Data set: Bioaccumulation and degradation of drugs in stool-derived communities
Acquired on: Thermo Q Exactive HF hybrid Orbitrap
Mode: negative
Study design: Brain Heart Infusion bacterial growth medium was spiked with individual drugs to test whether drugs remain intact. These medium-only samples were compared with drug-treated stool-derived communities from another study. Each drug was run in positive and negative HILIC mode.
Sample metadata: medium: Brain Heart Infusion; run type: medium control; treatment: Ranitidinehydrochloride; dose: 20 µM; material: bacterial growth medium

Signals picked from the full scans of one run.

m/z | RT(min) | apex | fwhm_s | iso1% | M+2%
195.935 | 0.68 | 5.5e5 | 5 | - | -
207.918 | 0.68 | 5.5e5 | 5 | - | -
121.076 | 0.68 | 3.0e5 | 3 | - | -
240.902 | 0.68 | 2.9e5 | 4 | - | -
292.896 | 0.68 | 2.4e5 | 5 | - | -
60.475 | 0.68 | 1.6e5 | 5 | - | -
60.474 | 0.68 | 1.6e5 | 5 | - | -
231.943 | 0.68 | 1.5e5 | 5 | - | -
149.027 | 0.69 | 8.9e5 | 7 | - | -
248.922 | 0.69 | 8.9e5 | 6 | - | -
375.189 | 0.69 | 6.4e5 | 6 | 21 | -
264.088 | 0.69 | 5.8e5 | 5 | - | -
122.893 | 0.69 | 3.5e5 | 6 | - | -
245.895 | 0.69 | 2.9e5 | 5 | - | -
184.007 | 0.69 | 2.0e5 | 10 | - | -
385.993 | 0.69 | 1.7e5 | 5 | - | -
278.068 | 0.69 | 1.6e5 | 5 | - | -
337.957 | 0.69 | 1.4e5 | 4 | - | -
230.103 | 0.70 | 1.5e6 | 5 | 11 | -
144.066 | 0.70 | 1.4e6 | 1 | - | -
239.067 | 0.70 | 1.1e6 | 2 | 13 | -
195.953 | 0.70 | 3.2e5 | 5 | - | -
272.093 | 0.70 | 3.0e5 | 11 | - | -
213.916 | 0.70 | 2.9e5 | 4 | - | -
162.939 | 0.70 | 2.3e5 | 5 | - | -
243.060 | 0.70 | 1.6e5 | 5 | - | -
253.047 | 0.70 | 1.4e5 | 5 | - | -
266.051 | 0.70 | 1.3e5 | 4 | - | -
272.076 | 0.70 | 1.3e5 | 4 | - | -
190.050 | 0.70 | 6.2e5 | 7 | - | -
337.993 | 0.70 | 5.0e5 | 4 | - | -
320.110 | 0.70 | 4.2e5 | 6 | - | -
306.131 | 0.70 | 4.1e5 | 6 | - | -
153.019 | 0.70 | 3.9e5 | 3 | - | -
232.028 | 0.70 | 3.7e5 | 7 | - | -
170.884 | 0.70 | 3.0e5 | 6 | - | -
349.116 | 0.70 | 2.6e5 | 5 | - | -
388.136 | 0.70 | 2.4e5 | 5 | - | -
351.918 | 0.70 | 2.4e5 | 5 | - | -
290.009 | 0.70 | 2.3e5 | 5 | - | -
227.140 | 0.70 | 2.1e5 | 9 | - | -
368.146 | 0.70 | 1.6e5 | 5 | - | -
362.157 | 0.70 | 1.6e5 | 5 | - | -
140.017 | 0.70 | 1.5e5 | 8 | - | -
265.104 | 0.71 | 8.2e5 | 5 | - | -
221.078 | 0.71 | 3.4e5 | 5 | - | -
269.078 | 0.71 | 2.9e5 | 4 | - | -
167.931 | 0.71 | 2.3e5 | 7 | - | -
171.946 | 0.71 | 1.8e5 | 3 | - | -
352.118 | 0.71 | 1.6e5 | 7 | - | -
63.992 | 0.71 | 1.5e5 | 5 | - | -
360.142 | 0.71 | 1.4e5 | 5 | - | -
168.041 | 0.72 | 5.3e5 | 3 | - | -
255.062 | 0.72 | 2.2e5 | 4 | - | -
102.055 | 0.72 | 2.2e5 | 3 | - | -
111.008 | 0.72 | 2.0e5 | 6 | - | -
179.001 | 0.72 | 2.0e5 | 9 | - | -
256.065 | 0.72 | 1.9e5 | 6 | - | -
232.975 | 0.72 | 1.7e5 | 2 | - | -
343.126 | 0.72 | 1.6e5 | 4 | - | -
174.001 | 0.72 | 1.5e5 | 2 | - | -
100.076 | 0.72 | 1.4e5 | 3 | - | -
349.902 | 0.72 | 1.3e5 | 2 | - | -
187.042 | 0.72 | 1.3e6 | 3 | - | -
188.949 | 0.72 | 1.1e6 | 3 | - | -
128.017 | 0.72 | 7.4e5 | 4 | - | -
175.061 | 0.72 | 6.5e5 | 7 | - | -
157.011 | 0.72 | 5.3e5 | 3 | - | -
186.045 | 0.72 | 4.5e5 | 2 | - | -
170.045 | 0.72 | 2.5e5 | 5 | - | -
405.199 | 0.72 | 2.4e5 | 5 | - | -
126.055 | 0.72 | 2.1e5 | 5 | - | -
144.959 | 0.72 | 2.1e5 | 3 | - | -
207.062 | 0.72 | 2.0e5 | 2 | - | -
299.088 | 0.72 | 1.5e5 | 4 | - | -
316.102 | 0.72 | 1.5e5 | 8 | - | -
590.247 | 0.72 | 1.4e5 | 6 | - | -
209.066 | 0.73 | 4.7e5 | 3 | - | -
292.115 | 0.73 | 3.4e5 | 3 | - | -
320.074 | 0.73 | 2.9e5 | 4 | - | -
112.040 | 0.73 | 2.2e5 | 5 | - | -
280.130 | 0.73 | 1.9e5 | 7 | - | -
289.121 | 0.73 | 1.6e5 | 10 | - | -
417.199 | 0.73 | 1.4e5 | 5 | - | -
216.056 | 0.74 | 4.4e5 | 3 | - | -
254.013 | 0.74 | 1.7e5 | 3 | - | -
99.008 | 0.74 | 1.6e5 | 4 | - | -
385.189 | 0.74 | 1.5e5 | 4 | - | -
197.093 | 0.74 | 1.4e5 | 9 | - | -
218.013 | 0.75 | 8.5e5 | 3 | - | -
144.991 | 0.75 | 6.0e5 | 19 | - | -
125.035 | 0.75 | 5.6e5 | 5 | - | -
527.252 | 0.75 | 5.0e5 | 5 | 25 | -
175.097 | 0.75 | 4.6e5 | 3 | - | -
183.125 | 0.75 | 3.8e5 | 2 | - | -
184.097 | 0.75 | 3.7e5 | 5 | - | -
332.125 | 0.75 | 2.9e5 | 5 | - | -
209.004 | 0.75 | 2.9e5 | 23 | - | -
268.060 | 0.75 | 2.6e5 | 4 | - | -
246.078 | 0.75 | 2.6e5 | 8 | - | -
